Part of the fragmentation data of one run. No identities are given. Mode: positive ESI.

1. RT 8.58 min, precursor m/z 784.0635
99.0797=0.179
115.0743=0.134
117.0916=0.513
175.1315=0.267
186.1230=0.118
233.1753=0.121
244.1677=0.154
260.2398=0.129
273.1859=0.210
302.2089=0.111
331.2104=0.103
365.1340=0.097
389.2568=0.155
447.2921=0.224
505.3376=0.217
563.3814=0.150
588.5352=0.215
606.5563=0.087
621.4269=0.201
679.4583=0.221
737.4908=0.094
750.5893=0.175
775.5474=0.088
780.4570=0.414
781.4720=0.108
781.5727=0.331
782.0895=0.150
784.0629=1.000

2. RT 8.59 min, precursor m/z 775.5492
81.0319=0.122
87.0434=0.267
99.0787=0.167
115.0739=0.242
117.0891=1.000
118.0930=0.149
157.1202=0.170
175.1313=0.668
184.0715=0.178
186.1235=0.604
215.1461=0.409
233.1733=0.230
244.1649=0.597
273.1912=0.403
291.2159=0.193
302.2073=0.357
302.7085=0.124
331.2181=0.166
360.2494=0.214
389.2523=0.250
447.2916=0.316
448.2975=0.187
505.3382=0.397
563.3759=0.281
621.4167=0.214
679.4682=0.144
737.5032=0.191
775.5599=0.164

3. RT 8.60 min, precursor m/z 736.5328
81.0287=0.034
87.0412=0.020
117.0899=0.045
175.1332=0.022
233.1743=0.057
248.1696=0.021
273.1827=0.033
291.2095=0.022
305.8677=0.028
389.2511=0.043
400.2516=0.020
409.2719=0.024
447.2927=0.025
467.3074=0.022
482.3141=0.057
496.3333=0.062
505.3375=0.027
563.3788=0.037
564.3861=0.021
572.5189=0.020
583.3878=0.025
621.4099=0.026
679.4527=0.030
732.5282=0.024
733.4441=0.023
733.5197=0.035
734.4982=0.025
736.5333=1.000

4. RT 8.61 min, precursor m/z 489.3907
95.0865=0.035
127.1078=0.034
134.0941=0.031
142.0811=0.057
147.1183=0.073
167.1064=0.041
173.1196=0.044
181.1038=0.038
191.1759=0.045
233.1521=0.144
242.1651=0.048
258.1853=0.044
270.2440=0.031
292.2319=0.031
326.0914=0.031
329.2486=0.139
415.3221=0.034
429.3382=0.059
435.9764=0.048
441.2491=0.035
486.3920=0.032
486.4609=0.037
487.2216=0.041
487.3253=0.089
487.3609=0.160
487.4308=0.063
487.8489=0.047
489.3916=1.000

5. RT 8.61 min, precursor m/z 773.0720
81.0304=0.205
87.0410=0.204
99.0786=0.248
101.0949=0.271
115.0761=0.406
117.0901=1.000
157.1201=0.242
175.1318=0.705
184.0712=0.215
186.1237=0.307
206.1367=0.204
215.1446=0.610
233.1713=0.287
244.1661=0.551
262.1989=0.177
273.1855=0.254
302.2065=0.571
331.2209=0.275
360.2515=0.179
365.1319=0.250
389.2515=0.492
447.2924=0.459
505.3347=0.416
563.3819=0.298
621.4149=0.386
679.4542=0.371
737.5001=0.288
771.5061=0.246

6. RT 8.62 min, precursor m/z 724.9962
79.0647=0.092
87.0423=1.000
99.0791=0.130
100.0820=0.116
108.0837=0.179
115.0751=0.165
117.0881=0.563
137.1046=0.188
157.1214=0.158
166.1305=0.202
175.1333=0.595
200.1185=0.106
215.1459=0.097
229.1420=0.112
230.1410=0.099
233.1722=0.426
316.2061=0.112
337.1031=0.089
685.4492=0.092
704.4628=0.133
721.5003=0.173
721.5675=0.100
722.5139=0.264
722.5832=0.143
723.0071=0.166
723.3126=0.099
723.4672=0.152
724.9978=0.937

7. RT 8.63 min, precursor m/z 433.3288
96.0866=0.057
99.0361=0.057
141.1247=0.053
145.0965=0.083
149.0134=0.053
149.0575=0.162
164.0756=0.088
167.0600=0.066
184.8962=0.090
191.1090=0.068
202.1620=0.066
220.2102=0.055
223.0006=0.061
229.0020=0.059
291.2034=0.059
315.1025=0.055
369.3757=0.064
412.3628=0.061
413.3762=0.066
414.3772=0.057
415.2515=0.055
416.3641=0.064
430.2996=0.077
431.2389=0.057
431.3004=0.088
431.3389=0.101
431.4151=0.075
433.3295=1.000

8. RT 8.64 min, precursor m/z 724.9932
87.0426=1.000
99.0787=0.205
101.0585=0.075
101.0927=0.078
108.0847=0.165
115.0761=0.120
117.0897=0.622
118.0932=0.093
137.1028=0.135
166.1246=0.105
175.1334=0.430
203.1322=0.102
204.1517=0.091
233.1724=0.139
234.1792=0.128
291.2094=0.080
316.2057=0.090
337.1009=0.141
407.3009=0.087
704.4597=0.154
721.4178=0.109
721.4776=0.114
721.5148=0.165
721.5854=0.079
722.4639=0.106
722.5104=0.199
723.0161=0.125
724.9940=0.547

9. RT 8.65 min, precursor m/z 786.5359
99.0790=0.014
101.0948=0.021
115.0723=0.018
117.0909=0.040
157.1027=0.018
186.1251=0.027
244.1650=0.020
273.1850=0.028
302.2065=0.020
337.1032=0.037
365.1347=0.076
389.2553=0.026
445.2311=0.015
447.2925=0.039
471.3101=0.028
503.3198=0.020
505.3289=0.036
506.3492=0.016
563.3722=0.038
621.4222=0.027
679.4610=0.032
737.5051=0.027
776.0549=0.017
783.0566=0.020
783.5585=0.032
784.0584=0.153
784.5628=0.113
786.5412=1.000

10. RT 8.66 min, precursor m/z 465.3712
95.0849=0.051
109.0896=0.065
111.1149=0.060
126.0225=0.054
134.0579=0.072
158.9681=0.060
163.0755=0.065
182.0813=0.058
187.1446=0.051
223.0316=0.058
225.1451=0.074
230.2510=0.060
234.1916=0.051
243.2058=0.054
267.0232=0.054
283.1753=0.067
284.2618=0.060
297.0846=0.056
301.0470=0.058
351.2444=0.056
380.2403=0.069
405.3370=0.056
431.2457=0.058
437.3467=0.056
462.3420=0.074
463.2699=0.107
463.4190=0.056
465.3715=1.000

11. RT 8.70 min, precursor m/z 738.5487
81.0304=0.068
87.0422=0.094
99.0795=0.098
101.0938=0.051
117.0902=0.191
175.1331=0.096
186.1239=0.051
233.1745=0.091
247.8266=0.049
273.1845=0.055
325.2188=0.061
389.2495=0.067
409.2656=0.082
438.3036=0.058
447.2939=0.049
467.3109=0.064
496.3358=0.113
496.8302=0.062
554.3723=0.108
563.3720=0.098
583.3932=0.058
621.4056=0.071
679.4589=0.052
680.4484=0.052
735.4638=0.109
735.5425=0.047
736.4780=0.052
738.5512=1.000

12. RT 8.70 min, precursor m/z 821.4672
97.1070=0.033
117.0885=0.059
157.1253=0.057
233.1750=0.043
251.1219=0.053
293.2081=0.045
365.1352=0.042
438.7858=0.036
441.2954=0.051
447.3149=0.036
503.3102=0.042
505.3229=0.040
505.3869=0.058
619.3372=0.065
621.4169=0.039
635.2610=0.045
691.3172=0.043
738.5046=0.048
747.3860=0.039
765.3925=0.084
817.4521=0.035
817.5197=0.039
817.5648=0.045
818.5342=0.046
818.5942=0.071
819.5540=0.072
819.6103=0.071
821.4617=1.000

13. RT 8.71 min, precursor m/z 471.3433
87.0450=0.048
109.1006=0.030
184.9829=0.034
190.0800=0.037
215.1039=0.139
216.1083=0.031
217.1168=0.037
230.0466=0.031
269.1443=0.023
272.2028=0.028
279.2258=0.023
281.0027=0.031
347.9178=0.031
352.3188=0.025
361.1978=0.033
363.1813=0.024
409.3903=0.028
413.3905=0.030
414.3817=0.031
416.3223=0.030
425.9452=0.041
427.3489=0.033
436.4308=0.033
468.3894=0.038
468.5373=0.078
469.3084=0.030
469.3728=0.110
471.3367=1.000

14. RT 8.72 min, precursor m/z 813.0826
99.0788=0.173
117.0894=0.163
175.1306=0.205
215.1473=0.116
233.1768=0.132
244.1671=0.125
263.0167=0.128
291.2182=0.133
331.2128=0.111
337.1041=0.169
353.0108=0.099
355.0294=0.138
497.3262=0.322
505.3363=0.156
563.3785=0.127
639.3325=0.103
679.4605=0.124
737.4966=0.109
804.5748=0.114
805.0714=0.099
809.4662=0.705
809.5966=0.163
810.4756=0.344
810.6154=0.193
811.1111=0.153
811.4868=0.133
811.5436=0.154
813.0824=1.000

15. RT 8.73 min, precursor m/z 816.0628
117.0888=0.048
175.1311=0.045
215.1445=0.027
217.0127=0.029
219.0278=0.033
237.0367=0.027
263.0154=0.025
305.8732=0.023
309.0231=0.030
355.0269=0.203
356.0348=0.044
389.2501=0.038
411.0883=0.024
447.2936=0.026
505.3369=0.032
554.3769=0.026
563.3718=0.029
597.2825=0.027
621.4264=0.033
727.4183=0.075
728.4255=0.040
737.4968=0.024
805.0751=0.026
813.0815=0.185
813.4946=0.040
813.5817=0.165
814.0860=0.081
816.0635=1.000

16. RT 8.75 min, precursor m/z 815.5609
99.0791=0.017
101.0937=0.015
117.0894=0.048
175.1324=0.030
186.1240=0.020
215.1453=0.015
233.1737=0.027
273.1891=0.024
302.2070=0.022
355.0290=0.059
371.2460=0.014
387.2374=0.014
389.2587=0.024
411.0998=0.015
447.2936=0.028
505.3348=0.036
563.3704=0.030
621.4131=0.020
622.4268=0.014
679.4608=0.020
727.4273=0.014
737.5082=0.021
795.5427=0.018
804.5740=0.014
813.0823=0.136
813.5142=0.016
813.5880=0.136
815.5615=1.000

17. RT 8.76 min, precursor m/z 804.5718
87.0422=0.160
99.0800=0.396
101.0947=0.255
115.0739=0.216
117.0890=1.000
157.1227=0.179
175.1315=0.833
186.1257=0.383
215.1449=0.384
233.1743=0.446
235.1635=0.133
244.1655=0.384
273.1840=0.443
291.2177=0.158
302.2098=0.345
302.7105=0.128
331.2247=0.200
355.0254=0.217
389.2527=0.265
390.2588=0.120
447.2961=0.232
448.2973=0.122
505.3339=0.187
563.3715=0.186
621.4174=0.221
679.4665=0.296
737.4986=0.222
795.5413=0.143

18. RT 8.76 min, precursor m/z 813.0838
81.0305=0.140
99.0793=0.163
101.0939=0.070
117.0902=0.371
157.1246=0.076
175.1324=0.215
215.1496=0.069
233.1763=0.091
244.1659=0.098
273.1914=0.125
291.2173=0.078
302.2132=0.086
337.0990=0.105
389.2514=0.187
447.2938=0.180
505.3336=0.295
506.3403=0.078
563.3708=0.157
621.4121=0.195
622.4240=0.140
679.4581=0.128
737.4998=0.195
795.5341=0.119
804.5696=0.091
809.5605=0.082
810.5982=0.155
811.1042=0.090
813.0828=1.000

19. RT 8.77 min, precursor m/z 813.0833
87.0422=0.112
101.0962=0.092
115.0741=0.171
117.0898=0.343
157.1030=0.114
157.1210=0.088
175.1334=0.294
233.1697=0.124
244.1642=0.159
273.1763=0.110
302.2115=0.108
331.2159=0.118
389.2507=0.128
447.2884=0.164
505.3350=0.216
506.3365=0.105
545.3679=0.080
563.3752=0.164
621.4149=0.319
679.4569=0.189
680.4633=0.097
737.5015=0.141
795.5463=0.101
796.5526=0.114
804.5665=0.122
810.6072=0.284
811.1115=0.178
813.0842=1.000

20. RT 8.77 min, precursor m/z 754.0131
81.0287=0.070
87.0432=0.250
101.0936=0.045
117.0899=0.054
175.1329=0.060
200.1235=0.101
203.1228=0.041
261.1674=0.048
313.7257=0.041
337.1022=1.000
338.1023=0.177
403.2671=0.049
441.2986=0.073
533.3289=0.059
621.4155=0.046
649.4216=0.042
707.4802=0.047
733.4913=0.094
733.9976=0.111
750.5479=0.249
751.4380=0.042
751.5547=0.232
752.0350=0.091
752.4433=0.049
754.0170=0.604

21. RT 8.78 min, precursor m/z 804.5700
81.0305=0.118
87.0422=0.140
99.0785=0.226
101.0947=0.206
115.0737=0.241
117.0897=1.000
157.1213=0.301
159.1379=0.159
175.1318=0.504
186.1235=0.418
206.1399=0.122
215.1448=0.507
233.1737=0.431
234.1782=0.123
244.1659=0.464
273.1864=0.507
291.2159=0.152
302.2086=0.502
331.2290=0.209
360.2460=0.142
389.2535=0.214
447.2923=0.305
505.3370=0.290
563.3754=0.140
621.4173=0.235
679.4581=0.152
737.4996=0.158
795.5406=0.119

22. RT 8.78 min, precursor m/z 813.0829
87.0427=0.121
99.0791=0.119
117.0903=0.311
175.1312=0.143
233.1719=0.123
244.1686=0.102
273.1895=0.119
302.2091=0.083
313.2002=0.088
331.2291=0.119
371.2417=0.103
389.2522=0.191
447.2926=0.194
505.3391=0.186
506.3401=0.100
563.3802=0.236
564.3732=0.121
621.4198=0.168
622.4241=0.088
679.4616=0.210
737.5034=0.199
795.5501=0.138
796.5441=0.099
805.0634=0.118
810.6091=0.116
811.1055=0.104
811.5563=0.100
813.0828=1.000

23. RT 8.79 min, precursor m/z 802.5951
81.0288=0.241
99.0794=0.428
101.0944=0.270
108.0826=0.190
115.0736=0.384
117.0895=1.000
157.1214=0.337
175.1327=0.873
186.1227=0.604
215.1440=0.848
233.1742=0.495
244.1617=0.365
273.1879=0.605
291.2162=0.196
302.2078=0.707
313.1989=0.256
331.2251=0.358
360.2485=0.263
389.2534=0.318
445.2767=0.267
447.2935=0.447
505.3358=0.409
563.3792=0.586
621.4196=0.351
679.4608=0.568
737.5034=0.254
795.5438=0.213
800.5346=0.204

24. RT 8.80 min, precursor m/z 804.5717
81.0308=0.279
99.0792=0.304
101.0951=0.479
115.0732=0.209
117.0897=1.000
157.1053=0.260
157.1195=0.294
175.1320=0.914
186.1236=0.750
215.1447=0.538
233.1743=0.464
235.1607=0.156
243.1555=0.171
244.1653=0.719
273.1865=0.672
291.2159=0.207
302.2070=0.518
302.7123=0.206
331.2271=0.432
360.2491=0.164
389.2540=0.299
447.2917=0.256
505.3301=0.273
563.3757=0.333
621.4173=0.250
679.4594=0.237
737.4993=0.228
795.5402=0.150

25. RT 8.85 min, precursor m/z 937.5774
131.0918=0.017
194.9957=0.017
261.2211=0.018
313.2743=0.037
315.1927=0.018
335.2548=0.058
336.2572=0.024
347.0895=0.018
365.1328=0.037
497.3113=0.029
517.3847=0.021
519.2966=0.041
519.4062=0.051
592.5000=0.033
617.5058=0.017
659.3592=0.062
660.3654=0.029
681.3458=0.089
682.3530=0.026
775.5261=0.050
776.5228=0.020
933.6415=0.028
934.6193=0.023
934.6617=0.024
935.0290=0.023
935.5406=0.091
935.6902=0.050
937.5855=1.000

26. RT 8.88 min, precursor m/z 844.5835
81.0290=0.031
101.0686=0.029
117.0917=0.047
151.0760=0.038
175.1326=0.123
229.1611=0.042
337.1176=0.027
365.1332=0.130
389.2441=0.043
445.2787=0.031
447.2928=0.038
505.3667=0.035
585.3342=0.032
621.4041=0.032
678.6122=0.035
679.4658=0.030
840.9073=0.107
841.2306=0.028
841.5799=0.189
841.6841=0.030
841.9176=0.031
842.1039=0.174
842.1861=0.035
842.2571=0.028
842.5137=0.050
842.6062=0.218
843.0551=0.044
844.5839=1.000

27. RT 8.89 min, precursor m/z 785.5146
87.0429=0.197
88.0466=0.039
99.0780=0.028
117.0892=0.046
145.0865=0.035
200.1226=0.047
203.1270=0.051
204.1328=0.043
229.1440=0.040
233.1767=0.025
258.1594=0.025
287.1891=0.025
319.2148=0.022
337.1076=0.024
365.1408=0.051
366.1330=0.039
417.2521=0.027
733.9925=0.036
739.5090=0.025
762.5184=0.070
763.0068=0.063
781.5203=0.032
781.5666=0.028
782.5363=0.029
782.8915=0.027
783.0401=0.393
783.5380=0.359
785.5164=1.000

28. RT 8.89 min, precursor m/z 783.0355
81.0282=0.099
87.0428=0.815
101.0948=0.082
117.0843=0.072
145.0849=0.164
157.1194=0.060
189.1284=0.062
198.0851=0.057
200.1232=0.052
203.1292=0.091
229.1429=0.054
248.1318=0.072
335.2496=0.091
341.1917=0.055
342.7445=0.065
365.1363=0.081
623.3911=0.057
733.4768=0.103
734.4902=0.060
762.5125=0.292
763.0068=0.164
763.5074=0.063
779.4492=0.069
779.5121=0.145
779.5715=0.113
780.5632=0.146
781.0592=0.223
783.0395=1.000

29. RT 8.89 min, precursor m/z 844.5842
87.0409=0.021
99.0792=0.018
101.0973=0.023
117.0902=0.044
175.1349=0.027
186.1278=0.018
215.1453=0.021
233.1873=0.026
271.1512=0.016
313.1930=0.018
331.2225=0.016
365.1380=0.077
389.2499=0.022
415.2380=0.020
531.3673=0.025
563.3785=0.016
678.6192=0.018
795.5443=0.016
840.5792=0.030
840.9312=0.023
841.1281=0.021
841.2359=0.032
841.5735=0.088
841.9119=0.029
842.1118=0.177
842.5166=0.021
842.6027=0.295
844.5823=1.000

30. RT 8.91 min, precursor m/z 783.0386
87.0431=0.785
101.0677=0.060
109.1025=0.051
117.0886=0.113
157.1279=0.054
175.1297=0.091
203.1278=0.130
233.1739=0.124
287.1788=0.056
337.1074=0.050
365.1315=0.093
429.2813=0.055
503.3177=0.057
515.3208=0.054
624.5579=0.050
647.4043=0.074
762.5096=0.196
763.0157=0.176
779.0372=0.066
779.4561=0.102
779.5222=0.153
780.4535=0.058
780.5622=0.269
781.0612=0.197
781.2281=0.052
781.4808=0.077
781.5344=0.123
783.0358=1.000

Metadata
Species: Homo sapiens
Instrument: maXis
This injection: material: feces
Dataset: Danone fermentation study
Keywords: fecal, fermentation, fermented foods
